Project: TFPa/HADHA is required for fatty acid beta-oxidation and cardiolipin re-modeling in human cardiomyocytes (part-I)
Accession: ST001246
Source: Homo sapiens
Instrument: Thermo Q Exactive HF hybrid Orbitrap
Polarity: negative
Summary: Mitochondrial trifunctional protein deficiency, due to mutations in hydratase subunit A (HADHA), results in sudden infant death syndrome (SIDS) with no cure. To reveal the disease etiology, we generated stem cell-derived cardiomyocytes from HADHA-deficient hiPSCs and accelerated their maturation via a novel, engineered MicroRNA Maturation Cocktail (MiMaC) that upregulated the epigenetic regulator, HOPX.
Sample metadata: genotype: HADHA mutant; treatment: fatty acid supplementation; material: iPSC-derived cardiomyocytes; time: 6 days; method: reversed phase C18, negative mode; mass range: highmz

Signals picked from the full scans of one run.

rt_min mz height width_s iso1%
5.01 1633.1059 3.4e4 3 -
5.01 1673.1586 2.9e4 3 -
5.01 1479.0547 2.0e4 3 -
5.02 1617.1054 5.7e4 4 -
5.02 1454.0228 4.0e4 5 84
5.02 1255.8186 2.4e4 3 -
5.03 1630.0993 1.4e5 4 90
5.03 1297.0395 2.6e4 3 93
5.03 1467.0453 1.8e4 5 -
5.03 1284.0454 1.2e5 2 87
5.03 1484.0707 7.8e4 3 86
5.03 1439.0133 5.1e4 5 74
5.03 1275.0268 4.8e4 3 -
5.04 1253.8142 7.1e4 3 62
5.04 1273.0201 1.2e5 3 90
5.04 1593.1109 3.9e4 3 -
5.05 1502.0158 4.2e4 2 92
5.05 1583.1092 5.4e4 2 -
5.06 1604.0952 1.3e5 6 85
5.06 1559.0766 5.9e4 1 -
5.06 1602.0749 4.8e4 3 -
5.06 1536.0573 1.4e5 3 93
5.06 1535.0211 5.0e4 2 -
5.06 1655.1158 3.6e4 6 116
5.06 1255.0086 2.8e4 3 -
5.06 1527.0478 2.0e4 2 150
5.06 1494.0268 6.0e4 2 93
5.06 1629.1035 2.0e4 2 -
5.06 1462.0260 1.1e5 2 102
5.06 1472.0712 9.5e4 3 98
5.06 1511.0981 5.4e4 3 -
5.06 1614.0802 2.9e4 1 68
5.06 1456.0733 2.8e4 1 -
5.06 1430.0237 2.6e4 2 103
5.06 1256.0123 2.5e4 3 -
5.08 1665.1548 2.4e4 4 56
5.09 1571.1422 6.7e4 3 -
5.09 1657.1449 3.9e4 11 89
5.09 1691.1712 3.4e4 3 70
5.09 1521.0420 3.4e4 2 -
5.09 1520.0575 2.6e4 2 -
5.09 1668.1441 2.6e4 4 83
5.09 1944.4167 2.5e4 2 -
5.09 1944.9159 1.9e4 2 -
5.09 1305.8026 1.9e4 4 82
5.09 1461.0797 1.6e4 3 -
5.09 1676.1610 4.9e4 4 90
5.09 1684.1681 1.7e4 2 -
5.10 1488.0518 7.2e4 4 -
5.10 1694.1595 5.1e4 3 104
5.10 1562.1250 4.0e4 1 -
5.10 1560.6306 3.7e4 2 61
5.10 1710.1758 2.8e4 6 -
5.10 1644.1153 2.8e4 5 -
5.10 1551.6273 2.0e4 2 48
5.10 1500.0931 1.1e5 4 -
5.10 1708.1782 4.5e4 4 -
5.10 1632.1588 3.5e4 1 -
5.10 1569.6366 3.1e4 2 296
5.10 1965.4242 2.7e4 3 -
5.10 1961.4239 2.4e4 3 121
5.10 1974.4283 2.0e4 3 -
5.10 1585.6377 1.8e4 2 -
5.10 1957.9231 1.7e4 2 -
5.10 1690.1679 3.1e4 4 -
5.11 1965.9264 3.0e4 3 64
5.11 1956.4201 2.1e4 2 88
5.11 1570.6399 2.1e4 3 40
5.11 1564.6339 1.8e4 2 -
5.11 1685.1722 1.7e4 4 -
5.11 1603.1280 1.0e5 6 120
5.11 1456.0447 4.4e4 3 119
5.11 1682.1668 3.1e4 6 -
5.11 1573.6383 3.0e4 2 60
5.11 1696.1675 2.9e4 4 50
5.11 1966.4281 2.7e4 2 52
5.11 1614.1663 1.4e5 3 37
5.11 1673.1614 5.7e4 3 100
5.11 1501.0907 3.9e4 4 -
5.11 1709.1820 3.6e4 4 -
5.11 1645.1212 2.8e4 6 -
5.11 1895.2956 2.7e4 3 73
5.11 1582.6418 2.4e4 2 47
5.11 1460.0854 1.9e4 5 -
5.11 1328.0507 1.8e4 2 69
5.11 1586.6437 1.7e4 2 53
5.11 1447.0165 1.6e4 3 82
5.12 1486.0877 1.0e5 2 83
5.12 1322.0611 3.2e4 2 88
5.12 1415.0123 2.5e4 3 67
5.12 1354.9315 2.5e4 2 -
5.12 1680.1352 2.5e4 4 -
5.12 1956.9223 2.2e4 3 -
5.12 1296.0445 2.2e4 3 83
5.12 1978.4276 2.0e4 2 72
5.12 1354.0659 1.9e4 2 99
5.12 1353.9274 1.8e4 3 -
5.12 1239.8417 1.7e4 3 85
5.12 1385.9315 1.7e4 2 63
5.13 1547.0880 6.9e4 2 -
5.13 1277.8099 6.7e4 4 75
5.13 1606.1327 1.4e5 6 85
5.13 1562.0705 7.8e4 3 104
5.13 1504.0328 4.3e4 2 87
5.13 1702.1698 3.3e4 5 96
5.13 1552.0445 2.9e4 3 -
5.13 1459.0969 2.7e4 2 -
5.13 1592.0849 2.7e4 2 113
5.13 1894.2915 2.6e4 3 -
5.13 1792.2296 2.3e4 2 112
5.13 1387.0614 2.1e4 2 106
5.13 1536.0330 1.9e4 2 152
5.13 1569.1078 2.8e4 1 -
5.13 1681.1612 2.8e4 6 -
5.13 1619.1410 2.5e4 2 -
5.14 1589.0984 3.0e4 2 -
5.14 1554.0678 8.4e4 3 -
5.14 1615.1154 3.8e4 1 -
5.14 1716.1858 2.6e4 4 93
5.14 1630.1435 9.5e4 6 -
5.14 1632.1438 6.9e4 8 65
5.14 1642.1896 6.8e4 3 109
5.14 1553.0538 3.5e4 3 -
5.14 1537.1138 2.7e4 5 -
5.15 1665.1776 3.4e4 1 -
5.15 1711.1653 2.0e4 6 61
5.15 1660.1940 1.2e5 3 96
5.15 1553.1302 2.5e4 3 -
5.16 1646.1764 7.8e4 3 109
5.16 1649.1696 4.4e4 5 -
5.16 1545.1162 2.6e4 7 -
5.16 1513.0555 1.9e4 2 -
5.17 1625.1617 1.0e5 6 -
5.17 1678.2037 7.3e4 2 105
5.17 1648.1683 6.7e4 4 -
5.17 1663.1943 4.0e4 4 149
5.17 1720.1790 3.4e4 3 99
5.17 1734.1943 2.1e4 3 86
5.17 1619.1916 7.2e4 2 -
5.17 1704.1776 3.2e4 5 -
5.17 1728.1833 2.3e4 3 103
5.17 1746.1910 2.1e4 3 -
5.18 1592.1567 2.6e4 2 87
5.18 1585.1589 7.1e4 4 -
5.18 1618.1898 6.8e4 2 -
5.18 1693.1878 2.2e4 2 -
5.18 1718.1896 2.2e4 5 77
5.18 1596.1697 1.2e5 2 -
5.18 1255.7896 2.7e4 3 -
5.18 1681.1401 2.0e4 2 116
5.18 1570.1526 5.6e4 3 90
5.18 1568.1719 5.3e4 2 -
5.18 1651.1795 4.4e4 3 -
5.18 1705.1723 3.6e4 3 97
5.18 1699.1813 3.2e4 3 131
5.18 1692.1832 2.2e4 2 -
5.19 1594.1846 1.1e5 2 88
5.19 1563.1012 4.1e4 1 -
5.19 1297.8357 3.9e4 3 73
5.19 1725.1940 3.7e4 3 107
5.19 1686.1986 2.8e4 3 85
5.19 1256.7931 2.0e4 3 -
5.19 1683.1836 6.4e4 2 97
5.19 1615.1114 5.7e4 2 60
5.19 1569.1741 5.2e4 2 -
5.19 1553.1033 2.0e4 2 -
5.20 1588.0892 5.6e4 3 96
5.20 1535.0345 4.1e4 2 131
5.20 1537.0635 3.4e4 1 -
5.20 1661.0941 3.4e4 2 120
5.20 1510.0132 3.3e4 1 113
5.20 1541.1202 8.0e4 4 -
5.20 1481.0747 6.0e4 2 90
5.20 1439.0298 5.9e4 3 -
5.20 1550.0171 3.6e4 2 82
5.20 1560.0612 3.3e4 2 83
5.20 1486.0245 2.7e4 2 92
5.20 1586.0738 2.6e4 2 98
5.20 1621.1946 2.2e4 2 -
5.21 1276.0183 8.3e4 2 75
5.21 1642.1186 3.6e4 3 -
5.22 1343.8164 3.9e4 3 69
5.22 1716.6839 2.6e4 2 119
5.22 1250.7911 2.2e4 2 -
5.22 1479.9764 2.1e4 6 -
5.22 1727.1802 2.0e4 1 -
5.22 1421.0050 1.9e4 5 -
5.22 1396.0132 1.2e5 3 -
5.22 1446.2467 1.1e5 3 99
5.22 1441.0890 1.0e5 4 79
5.22 1438.0268 6.7e4 3 -
5.22 1221.8275 6.6e4 3 76
5.22 1614.1811 6.1e4 1 -
5.22 1543.9980 5.9e4 3 98
5.22 1440.0873 5.6e4 4 -
5.22 1485.1400 5.0e4 3 44
5.22 1447.3105 3.7e4 2 122
5.22 1431.0204 2.5e4 4 -
5.22 1277.8122 2.3e4 5 101
5.22 1308.8366 2.1e4 2 -
5.22 1427.0343 2.0e4 2 -
5.22 1627.9561 2.0e4 2 -
5.22 1370.9793 2.0e4 3 61
5.23 1536.1223 1.4e5 6 42
5.23 1445.8188 1.1e5 3 93
5.23 1446.7627 3.6e4 1 -
5.23 1646.1971 3.5e4 2 106
5.23 1719.2228 3.3e4 2 237
5.23 1967.3948 3.0e4 3 -
5.23 1380.9990 2.2e4 4 -
5.23 1234.7971 1.9e4 2 -
5.24 1335.9118 6.7e4 4 97
5.24 1246.8562 6.5e4 4 -
5.24 1992.4140 5.9e4 3 129
5.24 1521.1160 4.4e4 2 -
5.24 1570.1886 4.3e4 3 -
5.24 1959.3138 3.4e4 2 101
5.24 1547.1733 2.6e4 2 -
5.24 1360.9374 2.5e4 3 -
5.24 1293.8659 2.4e4 4 106
5.24 1251.7949 2.4e4 4 -
5.24 1261.0249 2.4e4 4 -
5.24 1723.2615 3.0e4 2 116
5.25 1583.2207 1.3e5 3 87
5.25 1732.7296 4.1e4 4 55
5.26 1506.1935 1.4e5 3 111
5.26 1245.0248 1.3e5 3 96
5.26 1238.8111 1.1e5 4 27
5.26 1292.0517 3.1e4 2 100
5.26 1391.5186 2.5e4 3 -
5.26 1966.3959 2.2e4 2 -
5.26 1494.0235 1.4e5 3 104
5.26 1467.1075 9.3e4 5 -
5.26 1472.2682 7.4e4 2 -
5.26 1733.2307 4.1e4 2 63
5.27 1466.0935 5.7e4 2 -
5.27 1557.1000 3.8e4 2 -
5.27 1516.6799 3.6e4 1 -
5.27 1426.0310 3.3e4 4 -
5.27 1635.1747 3.3e4 3 -
5.27 1547.1173 2.9e4 2 -
5.27 1587.1932 2.9e4 2 73
5.28 1497.1417 9.6e4 3 -
5.28 1247.8507 7.8e4 6 79
5.28 1650.1601 6.3e4 3 120
5.28 1504.0692 6.0e4 3 -
5.28 1272.8701 4.8e4 3 -
5.28 1318.0632 3.2e4 2 -
5.28 1209.7389 3.2e4 5 -
5.28 1274.8754 3.1e4 2 -
5.28 1260.8079 2.0e4 3 -
5.28 1512.1628 1.9e4 2 -
5.28 1288.8310 1.9e4 3 -
5.28 1522.0502 1.1e5 3 -
5.28 1638.1823 9.6e4 3 77
5.28 1614.0993 8.0e4 3 68
5.28 1505.1470 7.8e4 3 -
5.28 1397.0808 6.7e4 3 -
5.28 1650.1676 6.3e4 2 121
5.28 1569.1474 5.6e4 2 -
5.28 1682.1525 2.1e4 2 131
5.28 1429.1170 2.0e4 3 -
5.30 1287.8323 1.9e4 4 -
5.30 1493.1154 1.3e5 3 51
5.30 1395.0653 1.3e5 4 112
5.30 1498.2900 1.0e5 3 88
5.30 1422.0291 9.7e4 5 -
5.30 1497.8389 9.5e4 3 101
5.30 1511.1644 8.6e4 2 -
5.30 1425.0230 7.2e4 5 -
5.30 1616.1229 7.2e4 3 100
5.30 1273.8707 5.7e4 3 -
5.30 1319.8822 4.3e4 2 86
5.30 1583.1218 4.3e4 3 -
5.30 1546.0715 3.9e4 2 -
5.30 1613.0903 3.2e4 3 -
5.30 1580.1635 3.0e4 2 -
5.30 1677.1868 2.4e4 3 119
5.30 1322.0612 2.3e4 3 70
5.30 1434.9675 2.2e4 3 44
5.30 1596.0231 2.0e4 4 -
5.30 1659.1746 1.7e4 3 -
5.31 1361.9284 9.1e4 3 91
5.31 1552.1024 5.8e4 2 56
5.31 1548.1079 3.0e4 3 -
5.31 1386.9566 2.9e4 2 111
5.31 1286.0399 2.0e4 2 -
5.31 1344.9087 1.8e4 4 -
5.31 1300.0562 2.2e4 3 65
5.31 1579.9773 1.9e4 7 -
5.32 1482.8736 3.0e4 3 -
5.33 1584.1351 1.3e5 4 92
5.33 1451.0585 7.8e4 4 -
5.33 1504.0937 5.8e4 2 -
5.33 1537.1641 4.3e4 2 -
5.33 1544.0894 3.7e4 2 -
5.33 1482.3117 3.3e4 2 109
5.33 1374.0915 3.0e4 2 66
5.33 1483.2672 2.8e4 2 -
5.33 1679.2019 2.4e4 3 58
5.33 1381.0202 2.0e4 1 62
5.33 1406.0592 1.8e4 2 135
5.33 1321.8870 1.8e4 1 -
5.33 1640.0884 1.7e4 2 87
5.34 1527.3705 1.9e4 2 -
5.34 1861.3931 1.8e4 2 128
5.34 1522.1095 1.3e5 3 -
5.34 1523.0930 1.1e5 3 -
5.34 1608.1396 1.1e5 3 107
5.34 1594.1205 9.6e4 6 87
5.34 1572.1230 2.6e4 4 91
5.34 1408.0491 1.7e4 3 -
5.34 1685.1677 2.2e4 3 52
5.34 1279.9969 1.9e4 3 -
5.35 1546.1307 1.8e4 2 -
5.35 1549.1953 2.8e4 2 119
5.35 1899.9153 2.6e4 2 174
5.35 1398.0279 2.5e4 2 94
5.36 1634.1539 9.2e4 2 97
5.36 1620.1389 6.6e4 2 96
5.36 1599.1423 2.1e4 3 -
5.36 1938.4309 1.8e4 3 -
5.36 1951.4358 1.8e4 1 -
5.36 1339.4341 1.7e4 1 106
5.36 1466.0549 1.7e4 2 -
5.36 1614.1708 1.1e5 3 98
5.36 1587.1723 5.0e4 3 -
5.36 1557.1327 4.7e4 4 -
5.36 1297.0565 4.1e4 3 106
5.36 1925.9227 3.1e4 3 162
5.36 1211.7509 2.9e4 3 91
5.36 1238.7714 2.9e4 2 58
5.36 1223.0320 2.1e4 2 -
5.36 1640.1876 1.7e4 2 91
5.37 1461.0979 5.8e4 3 31
5.37 1654.1974 5.4e4 3 107
5.37 1245.0241 2.4e4 3 95
5.37 1646.1542 7.6e4 2 108
5.37 1221.0264 5.5e4 3 89
5.38 1556.1348 8.0e4 8 -
5.38 1247.0416 5.5e4 2 73
5.38 1274.0559 4.4e4 3 39
5.38 1289.0467 3.6e4 2 72
5.38 1351.9380 2.3e4 2 -
5.38 1649.1550 2.0e4 2 -
5.38 1568.1675 1.4e5 4 -
5.38 1938.9341 7.7e4 4 175
5.38 1914.9334 7.0e4 3 -
5.38 1912.9151 4.4e4 5 256
5.38 1575.2127 3.9e4 2 90
5.38 1612.1845 3.5e4 7 102
5.38 1520.1013 1.7e4 2 107
5.39 1622.1969 2.4e4 1 -
5.39 1736.1533 2.2e4 5 129
5.39 1559.6542 2.2e4 1 76
5.39 1578.7873 1.9e4 3 -
5.39 1958.4470 3.4e4 3 -
5.39 1479.9829 2.7e4 24 -
5.40 1957.9537 1.7e4 3 -
5.40 1470.0871 2.4e4 2 84
5.41 1504.1285 1.3e5 3 74
5.41 1577.9230 1.2e5 4 121
5.41 1914.4227 9.5e4 4 -
5.41 1958.9641 5.4e4 3 51
5.41 1578.4807 4.9e4 3 144
5.41 1578.8565 4.1e4 3 233
5.41 1569.1730 3.8e4 4 -
5.41 1580.3682 6.6e4 2 -
5.41 1959.4530 3.7e4 3 -
5.41 1563.1518 2.0e4 5 -
5.41 1915.9344 1.9e4 4 -
5.41 1564.3884 1.8e4 2 -
5.41 1580.4872 2.5e4 3 -
5.42 1507.1393 2.2e4 4 -
5.42 1487.1132 7.1e4 4 38
5.42 1580.4178 6.9e4 3 29
5.42 1915.4218 4.7e4 1 -
5.42 1663.1795 4.4e4 5 -
5.42 1491.0592 3.7e4 3 -
5.42 1731.7263 3.2e4 2 193
5.42 1738.1671 1.9e4 5 -
5.43 1351.9369 4.9e4 2 167
5.43 1926.9296 4.0e4 2 -
5.43 1938.4290 1.9e4 2 -
5.43 1490.0589 3.0e4 3 -
5.43 1945.3036 1.8e4 3 -
5.45 1589.1894 3.4e4 2 -
5.45 1450.0844 9.3e4 2 65
5.45 1328.0509 6.8e4 2 80
5.45 1499.0637 6.4e4 1 -
5.45 1475.0628 3.8e4 2 -
5.45 1546.1190 3.4e4 3 123
5.45 1710.1867 3.3e4 2 92
5.45 1951.4411 2.5e4 1 149
5.45 1951.9366 2.5e4 3 152
5.45 1531.1500 2.5e4 2 45
5.45 1362.9320 2.3e4 3 -
5.45 1364.9441 2.1e4 2 159
5.45 1963.9352 2.1e4 1 146
5.45 1745.2370 2.0e4 2 137
